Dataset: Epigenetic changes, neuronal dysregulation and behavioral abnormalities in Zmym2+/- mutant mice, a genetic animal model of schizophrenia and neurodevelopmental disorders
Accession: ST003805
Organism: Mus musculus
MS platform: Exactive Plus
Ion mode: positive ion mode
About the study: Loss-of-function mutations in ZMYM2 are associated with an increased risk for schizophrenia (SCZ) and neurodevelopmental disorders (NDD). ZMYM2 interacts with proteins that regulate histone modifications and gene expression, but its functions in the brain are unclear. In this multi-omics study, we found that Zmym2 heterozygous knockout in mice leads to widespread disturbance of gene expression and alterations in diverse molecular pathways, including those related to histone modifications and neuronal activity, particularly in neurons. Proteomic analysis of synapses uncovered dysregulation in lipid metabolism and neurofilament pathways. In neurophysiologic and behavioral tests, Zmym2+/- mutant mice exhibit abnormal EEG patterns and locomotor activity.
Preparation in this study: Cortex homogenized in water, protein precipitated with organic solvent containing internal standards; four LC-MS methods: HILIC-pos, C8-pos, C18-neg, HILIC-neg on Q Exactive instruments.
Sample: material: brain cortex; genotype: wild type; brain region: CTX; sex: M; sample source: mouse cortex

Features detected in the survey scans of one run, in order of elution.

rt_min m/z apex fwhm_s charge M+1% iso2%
4.17 352.321 1.2e5 3 - - -
4.17 414.321 9.3e4 7 1 28 -
4.17 354.261 7.7e4 2 - - -
4.17 222.182 1.1e5 3 - - -
4.17 398.287 9.0e4 3 - - -
4.18 525.412 2.0e5 3 - - -
4.18 293.173 1.5e5 9 - - -
4.18 315.156 7.9e4 7 - - -
4.19 508.385 4.4e5 3 1 25 -
4.19 226.217 2.2e5 4 1 14 -
4.19 481.385 1.4e5 3 1 31 -
4.19 552.411 1.3e5 3 1 37 -
4.19 316.336 1.3e5 3 - - -
4.19 569.438 1.1e5 3 1 39 -
4.19 442.314 7.7e4 3 - - -
4.19 293.209 4.7e5 4 - - -
4.19 360.347 2.3e5 3 1 23 -
4.19 316.302 1.7e5 7 1 18 -
4.19 316.306 1.5e5 7 - - -
4.20 271.227 2.9e5 3 1 17 -
4.20 253.216 2.8e5 6 1 19 -
4.20 225.221 1.5e5 4 - - -
4.20 235.205 1.1e5 6 - - -
4.20 267.172 4.6e5 3 1 13 -
4.20 324.251 7.3e5 4 1 22 -
4.20 316.194 2.5e5 3 1 18 -
4.20 343.132 2.1e5 3 1 18 -
4.20 355.109 1.3e5 3 1 20 -
4.20 294.212 7.4e4 3 - - -
4.21 321.149 1.9e5 3 - - -
4.21 428.110 9.6e4 3 - - -
4.21 339.252 1.1e5 11 - - -
4.22 273.185 3.6e5 3 1 21 -
4.22 361.222 2.2e5 3 1 18 -
4.22 329.316 1.3e5 3 1 19 -
4.22 383.204 2.0e5 3 1 17 -
4.23 372.347 1.1e5 4 1 35 -
4.23 360.274 8.9e4 4 - - -
4.23 236.059 8.7e4 27 - - -
4.24 317.157 9.6e4 5 - - -
